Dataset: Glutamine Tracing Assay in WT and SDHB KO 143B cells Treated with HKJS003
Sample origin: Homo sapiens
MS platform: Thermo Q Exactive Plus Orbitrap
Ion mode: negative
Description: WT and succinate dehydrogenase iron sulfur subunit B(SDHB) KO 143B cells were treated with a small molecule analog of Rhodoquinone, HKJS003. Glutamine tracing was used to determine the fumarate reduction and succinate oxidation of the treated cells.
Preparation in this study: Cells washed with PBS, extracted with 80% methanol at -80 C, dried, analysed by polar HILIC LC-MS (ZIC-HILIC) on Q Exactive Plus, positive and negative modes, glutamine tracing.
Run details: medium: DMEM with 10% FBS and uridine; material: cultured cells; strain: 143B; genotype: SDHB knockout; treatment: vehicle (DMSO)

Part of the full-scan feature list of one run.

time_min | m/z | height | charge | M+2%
13.09 | 94.003 | 1.9e5 | - | -
13.09 | 117.020 | 1.8e5 | - | -
13.11 | 211.073 | 1.3e5 | - | -
13.11 | 107.037 | 1.2e5 | - | -
13.11 | 104.024 | 1.0e5 | - | -
13.11 | 118.004 | 7.5e4 | - | -
13.11 | 196.910 | 7.3e4 | - | -
13.11 | 220.084 | 7.2e4 | - | -
13.11 | 141.066 | 6.2e4 | - | -
13.11 | 108.032 | 6.2e4 | - | -
13.11 | 109.003 | 5.9e4 | - | -
13.11 | 84.027 | 5.9e4 | - | -
13.11 | 164.057 | 5.7e4 | - | -
13.11 | 187.073 | 5.5e4 | - | -
13.11 | 121.059 | 5.5e4 | - | -
13.11 | 144.019 | 5.5e4 | - | -
13.11 | 180.041 | 5.3e4 | - | -
13.16 | 111.044 | 7.4e4 | - | -
13.16 | 274.881 | 6.9e4 | - | -
13.19 | 161.913 | 7.9e4 | - | -
13.24 | 273.884 | 1.7e5 | - | -
13.24 | 131.083 | 1.2e5 | - | -
13.24 | 212.057 | 7.6e4 | - | -
13.26 | 117.020 | 2.1e5 | - | -
13.26 | 169.051 | 1.3e5 | - | -
13.26 | 226.073 | 1.3e5 | - | -
13.26 | 244.084 | 1.1e5 | - | -
13.26 | 207.088 | 1.0e5 | - | -
13.26 | 215.093 | 8.4e4 | - | -
13.26 | 172.070 | 8.4e4 | - | -
13.26 | 118.932 | 6.8e4 | - | -
13.26 | 266.116 | 5.4e4 | - | -
13.26 | 273.111 | 5.4e4 | - | -
13.31 | 76.003 | 1.6e5 | - | -
13.31 | 84.019 | 1.1e5 | - | -
13.31 | 218.068 | 8.7e4 | - | -
13.31 | 94.040 | 8.0e4 | - | -
13.31 | 160.070 | 5.4e4 | - | -
13.36 | 216.853 | 1.5e5 | - | -
13.36 | 150.001 | 6.2e4 | - | -
13.38 | 294.831 | 7.4e4 | - | -
13.38 | 169.123 | 5.3e4 | - | -
13.40 | 148.062 | 9.2e4 | - | -
13.40 | 92.032 | 6.5e4 | - | -
13.40 | 123.038 | 5.8e4 | - | -
13.43 | 107.037 | 1.1e5 | - | -
13.43 | 97.003 | 7.5e4 | - | -
13.43 | 189.041 | 6.7e4 | - | -
13.43 | 146.046 | 5.4e4 | - | -
13.43 | 72.992 | 5.3e4 | - | -
13.50 | 112.936 | 4.4e5 | - | -
13.50 | 200.173 | 5.3e4 | - | -
13.57 | 117.020 | 1.7e5 | - | -
13.57 | 84.027 | 5.5e4 | - | -
13.57 | 112.003 | 5.4e4 | - | -
13.57 | 109.003 | 5.3e4 | - | -
13.60 | 97.003 | 7.0e4 | - | -
13.60 | 94.040 | 6.7e4 | - | -
13.60 | 119.035 | 6.1e4 | - | -
13.60 | 137.054 | 5.9e4 | - | -
13.60 | 178.073 | 5.6e4 | - | -
13.62 | 164.065 | 5.6e4 | - | -
13.65 | 140.965 | 6.7e4 | - | -
13.65 | 182.056 | 5.8e4 | - | -
13.65 | 96.044 | 5.5e4 | - | -
13.67 | 135.038 | 5.8e4 | - | -
13.72 | 117.020 | 1.6e5 | - | -
13.72 | 160.892 | 5.4e4 | - | -
13.74 | 213.149 | 6.8e4 | - | -
13.74 | 172.105 | 5.4e4 | - | -
13.79 | 107.037 | 8.8e4 | - | -
13.79 | 130.094 | 7.3e4 | - | -
13.79 | 136.039 | 5.9e4 | - | -
13.79 | 116.079 | 5.5e4 | - | -
13.86 | 136.949 | 9.0e4 | - | -
13.86 | 196.928 | 5.4e4 | - | -
13.89 | 94.003 | 3.3e5 | - | -
13.89 | 76.003 | 1.6e5 | - | -
13.89 | 94.040 | 9.8e4 | - | -
13.89 | 123.030 | 9.8e4 | - | -
13.89 | 137.054 | 8.9e4 | - | -
13.89 | 79.029 | 8.5e4 | - | -
13.89 | 112.003 | 7.3e4 | - | -
13.89 | 167.045 | 7.0e4 | - | -
13.89 | 122.071 | 6.7e4 | - | -
13.89 | 96.044 | 6.4e4 | - | -
13.89 | 112.998 | 6.0e4 | - | -
13.89 | 92.032 | 6.0e4 | - | -
13.89 | 156.041 | 5.9e4 | - | -
13.89 | 93.045 | 5.7e4 | - | -
13.89 | 188.046 | 5.6e4 | - | -
13.94 | 155.036 | 1.2e5 | - | -
13.94 | 143.036 | 1.2e5 | - | -
13.94 | 215.057 | 7.1e4 | - | -
13.96 | 215.068 | 6.6e4 | - | -
13.99 | 117.020 | 2.0e5 | - | -
13.99 | 118.004 | 1.0e5 | - | -
13.99 | 97.003 | 8.3e4 | - | -
13.99 | 188.094 | 8.3e4 | - | -
13.99 | 189.041 | 8.1e4 | - | -
13.99 | 108.032 | 6.9e4 | - | -
13.99 | 218.104 | 6.7e4 | - | -
13.99 | 201.089 | 6.2e4 | - | -
13.99 | 164.065 | 6.1e4 | - | -
13.99 | 164.057 | 6.0e4 | - | -
14.01 | 199.062 | 1.4e5 | - | -
14.01 | 218.068 | 1.2e5 | - | -
14.01 | 174.041 | 9.2e4 | - | -
14.01 | 207.088 | 8.5e4 | - | -
14.01 | 146.046 | 8.1e4 | - | -
14.01 | 172.070 | 7.9e4 | - | -
14.01 | 158.054 | 7.7e4 | - | -
14.01 | 144.019 | 7.5e4 | - | -
14.01 | 178.073 | 7.2e4 | - | -
14.01 | 187.073 | 7.0e4 | - | -
14.01 | 194.057 | 6.7e4 | - | -
14.01 | 141.066 | 6.3e4 | - | -
14.01 | 121.003 | 6.0e4 | - | -
14.03 | 200.173 | 6.2e4 | - | -
14.06 | 132.039 | 9.0e4 | - | -
14.06 | 168.041 | 8.2e4 | - | -
14.08 | 197.083 | 6.9e4 | - | -
14.08 | 140.071 | 5.6e4 | - | -
14.08 | 130.058 | 5.4e4 | - | -
14.18 | 74.992 | 1.9e5 | - | -
14.18 | 79.029 | 5.6e4 | - | -
14.18 | 215.068 | 5.5e4 | - | -
14.20 | 220.084 | 5.4e4 | - | -
14.25 | 99.008 | 5.9e4 | - | -
14.30 | 182.056 | 6.7e4 | - | -
14.30 | 106.043 | 6.0e4 | - | -
14.32 | 117.020 | 2.0e5 | - | -
14.32 | 217.073 | 1.1e5 | - | -
14.32 | 147.055 | 9.4e4 | - | -
14.32 | 132.039 | 8.6e4 | - | -
14.32 | 212.057 | 8.4e4 | - | -
14.32 | 180.041 | 7.1e4 | - | -
14.32 | 164.065 | 6.8e4 | - | -
14.32 | 139.014 | 6.4e4 | - | -
14.32 | 135.038 | 6.2e4 | - | -
14.32 | 172.070 | 6.0e4 | - | -
14.32 | 141.066 | 5.7e4 | - | -
14.32 | 108.032 | 5.6e4 | - | -
14.35 | 95.060 | 6.0e4 | - | -
14.35 | 187.073 | 5.3e4 | - | -
14.37 | 80.010 | 6.1e4 | - | -
14.37 | 119.035 | 6.1e4 | - | -
14.40 | 122.071 | 5.4e4 | - | -
14.40 | 199.097 | 5.3e4 | - | -
14.42 | 215.057 | 5.5e4 | - | -
14.44 | 149.082 | 6.4e4 | - | -
14.47 | 117.020 | 1.5e5 | - | -
14.47 | 94.040 | 7.1e4 | - | -
14.47 | 146.046 | 6.7e4 | - | -
14.49 | 182.963 | 7.4e4 | - | -
14.49 | 168.077 | 5.5e4 | - | -
14.49 | 101.018 | 5.3e4 | - | -
14.52 | 133.991 | 5.4e4 | - | -
14.54 | 136.961 | 6.6e4 | - | -
14.57 | 122.966 | 7.9e4 | - | -
14.59 | 117.020 | 2.2e5 | - | -
14.59 | 144.019 | 6.9e4 | - | -
14.59 | 101.018 | 5.7e4 | - | -
14.59 | 167.045 | 5.7e4 | - | -
14.61 | 212.057 | 8.3e4 | - | -
14.61 | 106.036 | 6.1e4 | - | -
14.61 | 156.041 | 5.8e4 | - | -
14.61 | 158.054 | 5.4e4 | - | -
14.64 | 169.123 | 5.8e4 | - | -
14.71 | 115.014 | 1.4e5 | - | -
14.71 | 109.003 | 7.8e4 | - | -
14.71 | 178.073 | 7.2e4 | - | -
14.71 | 72.992 | 6.3e4 | - | -
14.71 | 168.077 | 5.3e4 | - | -
14.76 | 189.041 | 9.2e4 | - | -
14.76 | 201.089 | 8.6e4 | - | -
14.76 | 258.100 | 8.0e4 | - | -
14.76 | 215.068 | 7.4e4 | - | -
14.76 | 227.068 | 7.4e4 | - | -
14.76 | 163.050 | 7.1e4 | - | -
14.76 | 257.079 | 6.9e4 | - | -
14.76 | 149.082 | 6.7e4 | - | -
14.76 | 216.052 | 6.6e4 | - | -
14.76 | 186.067 | 6.5e4 | - | -
14.76 | 221.068 | 6.4e4 | - | -
14.76 | 187.073 | 5.7e4 | - | -
14.76 | 108.032 | 5.7e4 | - | -
14.76 | 131.043 | 5.3e4 | - | -
14.76 | 200.173 | 5.3e4 | - | -
14.76 | 222.078 | 5.3e4 | - | -
14.76 | 147.019 | 5.3e4 | - | -
14.78 | 127.039 | 5.6e4 | - | -
14.81 | 96.959 | 5.3e4 | - | -
14.86 | 218.104 | 6.0e4 | - | -
14.86 | 140.034 | 5.6e4 | - | -
14.90 | 112.003 | 5.3e4 | - | -
14.93 | 169.086 | 6.2e4 | - | -
14.98 | 172.070 | 6.4e4 | - | -
15.00 | 117.020 | 1.7e5 | - | -
15.00 | 123.030 | 1.0e5 | - | -
